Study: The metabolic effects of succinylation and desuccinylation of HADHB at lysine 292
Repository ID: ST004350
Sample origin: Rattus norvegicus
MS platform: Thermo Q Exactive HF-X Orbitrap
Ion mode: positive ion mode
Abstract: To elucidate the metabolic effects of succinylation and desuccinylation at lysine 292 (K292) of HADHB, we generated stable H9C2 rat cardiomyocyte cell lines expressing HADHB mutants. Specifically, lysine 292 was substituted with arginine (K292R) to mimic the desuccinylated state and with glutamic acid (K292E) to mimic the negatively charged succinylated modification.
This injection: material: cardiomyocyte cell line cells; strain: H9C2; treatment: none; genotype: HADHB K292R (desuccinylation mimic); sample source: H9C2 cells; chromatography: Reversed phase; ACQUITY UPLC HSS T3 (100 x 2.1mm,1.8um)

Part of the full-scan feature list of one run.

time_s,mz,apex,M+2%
8,80.0500,9.7e6,-
10,80.0500,1.0e7,-
19,80.0500,1.0e7,-
30,80.0500,1.1e7,-
34,83.5363,1.0e7,-
35,165.0513,1.4e8,14
35,82.5377,9.4e7,-
35,142.0353,3.2e7,-
35,94.5465,2.8e7,-
35,184.0459,2.8e7,12
35,124.0244,1.4e7,13
35,83.0379,1.0e7,-
36,94.0457,1.9e8,-
36,123.0407,5.5e7,16
36,95.0444,2.9e7,-
36,100.0250,1.6e7,18
36,225.0714,1.1e7,14
36,141.0509,9.5e6,20
37,247.0037,1.5e7,-
38,493.0115,9.8e6,-
39,239.1613,9.6e6,-
39,268.9978,1.4e9,1
39,104.9929,9.2e8,-
39,186.9957,8.9e8,1
39,433.0033,5.2e8,3
39,351.0010,5.1e8,2
39,515.0082,4.7e8,3
39,597.0143,2.7e8,3
39,679.0123,2.1e8,4
39,761.0189,1.5e8,-
39,843.0179,1.1e8,-
39,366.9758,4.1e7,-
39,638.0128,4.1e7,-
39,448.9783,3.6e7,7
39,530.9825,3.6e7,-
39,146.0187,2.7e7,-
39,612.9871,2.4e7,-
39,96.0424,1.5e7,-
39,694.9866,1.5e7,-
39,120.9663,1.3e7,-
39,217.0479,1.1e7,-
40,284.9712,8.7e7,5
40,202.9699,4.0e7,7
41,492.9394,6.6e7,-
41,301.1419,2.9e7,-
41,146.1655,1.8e7,-
42,164.9300,3.7e8,-
42,142.9483,3.0e8,-
42,328.9370,1.0e8,-
42,262.9061,5.7e7,-
42,408.9583,1.5e7,-
42,490.9607,1.1e7,-
42,244.9539,1.3e8,32
42,222.8890,5.7e7,-
42,180.9039,2.5e7,-
42,342.8473,2.5e7,-
42,326.9577,2.2e7,-
42,302.8291,2.1e7,-
42,244.8715,2.1e7,-
42,224.8855,1.8e7,-
42,282.9092,1.7e7,-
42,384.9167,1.5e7,-
42,400.8069,1.3e7,-
42,304.8273,1.2e7,-
42,362.8489,1.1e7,-
42,260.9287,1.1e7,-
43,162.9511,5.4e7,-
43,280.8465,4.6e7,-
43,302.9123,3.1e7,-
43,282.8452,3.1e7,-
43,338.8050,2.8e7,-
43,340.8019,2.6e7,-
43,398.7592,1.9e7,-
43,304.9104,1.9e7,-
43,362.8696,1.7e7,-
43,418.8286,1.4e7,-
43,400.7584,9.4e6,-
43,342.7993,9.1e6,-
44,80.9486,3.4e8,-
44,82.9454,1.3e8,-
44,220.9090,1.0e8,-
44,138.9068,8.0e7,-
44,196.8655,7.0e7,-
44,96.9224,7.0e7,-
44,222.9068,6.7e7,-
44,140.9035,5.5e7,-
44,278.8688,5.5e7,-
44,280.8642,5.3e7,-
44,338.8251,3.4e7,-
44,336.8252,2.9e7,-
44,396.7842,2.4e7,-
44,394.7861,2.0e7,-
44,282.8632,1.9e7,-
44,236.8843,1.6e7,-
44,340.8224,1.4e7,-
44,238.8812,1.4e7,-
44,398.7826,1.3e7,-
44,420.8293,1.3e7,-
44,296.8389,1.2e7,-
44,574.6353,1.2e7,-
44,294.8416,1.1e7,-
44,632.5939,1.1e7,-
44,516.6750,1.1e7,-
44,354.7996,1.0e7,-
44,224.9030,9.7e6,-
44,260.8159,9.0e6,-
45,261.0874,9.6e7,-
45,198.8628,6.2e7,-
45,258.8175,4.1e7,-
45,312.7814,3.0e7,-
45,98.9194,2.5e7,-
45,272.7954,2.3e7,-
45,200.8588,2.0e7,-
45,270.7971,1.5e7,-
45,214.8361,1.4e7,-
45,212.8397,1.4e7,-
45,330.7537,1.3e7,-
45,191.0408,1.3e7,-
45,112.8960,1.2e7,-
45,274.7923,1.1e7,-
45,332.7516,9.5e6,-
45,104.1075,2.8e8,-
45,256.8201,8.2e7,-
45,254.8235,6.2e7,-
45,314.7801,4.7e7,-
45,372.7370,3.1e7,-
45,316.7772,2.9e7,-
45,374.7344,2.7e7,-
45,206.0550,2.6e7,-
45,283.0701,2.4e7,-
45,154.0587,2.3e7,-
45,169.0586,2.0e7,-
45,370.7402,1.6e7,-
45,490.6518,1.6e7,-
45,514.6784,1.3e7,-
45,388.7114,1.1e7,-
45,390.7087,1.1e7,-
45,164.0293,1.0e7,-
46,184.0729,5.8e7,-
46,137.0711,3.9e7,-
46,258.8645,3.7e7,-
46,430.6963,2.6e7,-
46,83.0610,2.2e7,-
46,260.8631,2.2e7,-
46,432.6943,2.2e7,-
46,456.7172,1.7e7,-
46,203.0523,1.6e7,-
46,316.8228,1.6e7,-
46,488.6564,1.5e7,-
46,318.8207,1.4e7,-
46,200.9065,1.4e7,-
46,376.7788,1.4e7,-
46,192.0240,1.4e7,-
46,458.7152,1.3e7,-
46,396.7624,1.3e7,-
46,376.7327,1.2e7,-
46,434.6916,1.2e7,-
46,548.6124,1.1e7,-
46,428.6976,1.1e7,-
46,454.7219,1.1e7,-
46,374.7804,1.0e7,-
46,434.7403,1.0e7,-
46,492.6481,9.5e6,-
46,606.5703,9.0e6,-
47,132.0772,5.3e8,2
47,116.0712,3.1e8,-
47,148.0609,8.4e7,-
47,147.0765,5.5e7,-
47,130.0501,4.2e7,-
47,308.0903,3.8e7,-
47,120.0658,3.2e7,-
47,219.0420,2.7e7,-
47,406.1319,2.2e7,-
47,102.0555,1.8e7,-
47,84.0450,1.6e7,-
47,320.8656,1.4e7,-
47,158.9220,1.3e7,-
47,162.0759,1.1e7,-
47,307.0825,1.0e7,-
47,114.0665,1.0e7,-
48,153.0770,1.5e8,-
48,118.0865,8.0e7,-
48,139.1462,7.4e7,-
48,182.0811,2.8e7,-
48,330.0733,2.3e7,-
48,241.0238,1.8e7,-
48,218.1383,1.8e7,-
48,170.0612,1.6e7,-
48,150.0585,1.5e7,-
48,86.0969,1.1e7,-
48,352.0552,1.1e7,-
48,374.0377,1.0e7,-
48,93.1408,2.0e7,-
48,197.0407,1.4e7,-
50,104.9928,2.8e8,-
50,186.9959,5.6e7,-
50,220.9090,4.6e7,-
50,244.9539,4.5e7,33
50,162.9511,3.5e7,-
50,222.9068,3.2e7,-
50,280.8642,1.9e7,-
50,146.0186,1.6e7,-
50,268.9979,1.6e7,-
50,164.9470,1.2e7,-
50,302.9118,1.0e7,-
51,105.0426,6.5e7,-
51,135.0029,3.5e7,-
51,121.9745,2.0e7,-
51,183.9751,1.2e7,-
52,185.1149,7.0e7,-
53,94.0457,2.3e7,-
53,227.1260,1.7e7,-
56,90.0555,2.4e7,-
56,110.0206,1.7e7,-
56,114.0665,1.4e7,-
56,197.0005,1.3e7,-
57,132.0772,2.2e8,2
57,239.1055,1.2e8,4
57,116.0711,9.5e7,-
57,147.0766,7.7e7,-
57,146.1656,7.6e7,-
57,130.0502,5.5e7,-
57,120.0659,4.9e7,15
57,184.0730,4.4e7,3
57,283.0702,2.6e7,-
57,148.0039,2.5e7,-
57,265.1119,2.3e7,-
57,169.9862,1.9e7,-
57,84.0449,1.8e7,-
57,129.1387,1.7e7,-
57,112.1126,9.9e6,-
57,84.0812,9.8e6,-
57,106.0504,9.6e6,-
57,148.0608,8.9e7,-
57,126.0219,2.0e7,-
57,75.0448,1.4e7,-
58,83.0610,5.7e7,-
58,262.9061,3.4e7,-
58,382.8659,2.1e7,-
59,140.0110,9.2e7,1
60,98.9845,6.4e8,1
60,131.0107,1.5e7,-
60,80.0500,1.3e7,-
60,240.9257,1.1e7,-
60,84.0812,1.1e7,-
62,196.9609,1.1e7,-
63,80.0500,1.2e7,-
63,127.0394,9.6e6,-
66,118.0866,6.0e7,-
66,88.0763,2.4e7,-
66,163.0393,2.3e7,-
66,162.0760,9.6e6,-
66,103.0393,4.5e7,-
66,120.9663,1.9e7,-
66,89.0714,1.4e7,-
66,89.0241,1.2e7,-
66,94.0658,1.2e7,-
68,175.0589,1.8e7,-
69,153.0770,9.5e8,4
69,136.0510,1.5e8,4
69,150.0585,9.1e7,6
69,107.0721,4.4e7,-
69,330.0735,2.6e7,-
69,219.0413,2.3e7,-
69,133.0318,1.6e7,-
69,450.0194,9.9e6,-
69,182.0812,3.1e8,1
69,308.0904,2.2e8,4
69,307.0825,7.2e7,-
69,428.0366,5.1e7,-
69,165.0547,5.0e7,-
69,136.0619,4.7e7,-
69,613.1593,3.3e7,16
69,130.0501,3.0e7,-
69,348.0696,2.9e7,-
69,123.0443,2.8e7,-
69,664.1153,2.7e7,-
69,80.0500,1.3e7,-
69,163.1233,1.1e7,-
69,148.0425,1.1e7,-
69,75.0448,1.0e7,-
70,86.0969,2.4e8,-
70,97.0455,6.3e7,-
70,136.0757,6.3e7,-
70,95.0498,2.8e7,-
70,332.5627,1.7e7,-
70,119.0492,1.6e7,-
70,91.0550,1.3e7,-
70,147.0440,1.2e7,-
70,113.0403,1.2e7,-
71,153.0346,1.2e9,-
71,132.1019,8.8e8,-
71,170.0612,8.6e8,-
71,125.0398,5.2e8,-
71,124.0556,2.6e7,9
71,194.0612,1.9e7,-
72,139.1461,2.8e9,-
72,93.1408,7.6e8,-
72,92.1348,1.1e7,-
72,140.1436,1.1e7,-
73,138.1395,4.6e7,-
74,218.1385,1.5e7,-
77,155.9741,1.3e7,-
77,84.0812,1.3e7,-
77,307.0825,5.2e7,-
78,182.0812,5.1e7,-
78,165.0552,1.1e7,-
79,136.0757,1.1e7,-
80,192.7890,1.2e7,-
80,323.0703,4.3e7,-
81,123.0554,7.9e7,-
82,226.6291,2.9e7,-
84,80.0500,1.1e7,-
87,80.0500,1.2e7,-
87,173.0789,1.1e7,-
89,367.1497,2.0e7,4
90,268.1049,1.0e8,1
91,136.0620,1.9e7,-
93,149.0235,3.2e7,-
93,88.0763,2.0e7,-
93,84.0812,1.2e7,-
95,102.1157,9.1e6,-
96,84.0812,1.1e7,-
98,186.0346,1.2e7,-
100,197.0006,4.3e7,-
101,84.0812,1.2e7,-
104,166.0862,5.9e8,1
104,120.0811,2.7e8,-
104,103.0545,3.3e7,-
107,102.0555,3.1e7,-
110,84.0813,1.1e7,-
113,279.1590,1.9e7,-
113,80.0500,1.1e7,-
117,80.0500,1.1e7,-
121,217.1046,2.2e7,-
121,195.1232,1.5e7,-
122,220.1181,1.6e8,1
122,242.1002,2.2e7,-
122,84.0812,1.0e7,-
124,80.0500,1.0e7,-
128,84.0812,1.1e7,-
130,83.0610,1.1e8,-
132,98.5126,9.3e6,-
133,210.1289,1.1e9,1
133,192.0954,5.9e8,-
133,193.1013,3.1e8,1
133,122.0903,2.4e7,-
133,151.0913,1.7e7,-
133,163.1166,1.5e7,-
133,232.1104,1.3e7,-
133,136.1063,1.2e7,-
133,137.1127,1.0e7,-
133,149.1124,9.4e6,-
134,191.0891,1.4e8,-
134,209.1225,8.5e7,-
134,150.0852,4.5e7,-
134,148.1059,2.5e7,-
134,164.1233,1.7e7,-
134,419.2496,1.2e7,-
134,80.0500,1.1e7,-
134,147.0988,1.1e7,-
134,149.0786,9.5e6,-
134,173.0789,9.3e6,-
135,205.0975,2.2e8,1
135,188.0712,1.7e8,-
135,146.0604,1.2e7,-
137,83.0610,1.2e8,-
138,566.8867,3.0e7,-
138,146.1173,2.4e7,-
138,567.0897,2.2e7,-
138,566.6902,1.9e7,-
138,567.2913,1.1e7,-
138,708.3562,1.0e7,-
140,83.0610,1.0e8,-
140,410.1060,8.9e6,-
140,200.0468,1.1e9,31
140,154.0423,3.5e8,34
140,118.0652,3.3e7,-
140,119.0733,1.5e7,-
141,239.1492,1.8e7,-
141,261.1304,1.1e7,-
142,80.0500,1.1e7,-
146,80.0500,1.1e7,-
156,300.2019,1.5e7,-
157,283.1750,1.2e7,-
157,180.1021,9.4e6,-
158,305.1564,2.0e7,-
159,136.0620,2.8e7,-
160,298.0967,1.9e8,5
160,80.0500,1.0e7,-
161,379.2169,3.2e7,-
161,290.1510,3.0e7,-
162,114.0919,2.5e7,-
163,80.0500,9.2e6,-
165,130.1592,3.4e7,-
169,431.7105,9.7e6,-
170,344.2280,2.4e7,-
170,327.2016,9.1e6,-
170,621.4478,7.8e7,-
170,621.1932,5.8e7,-
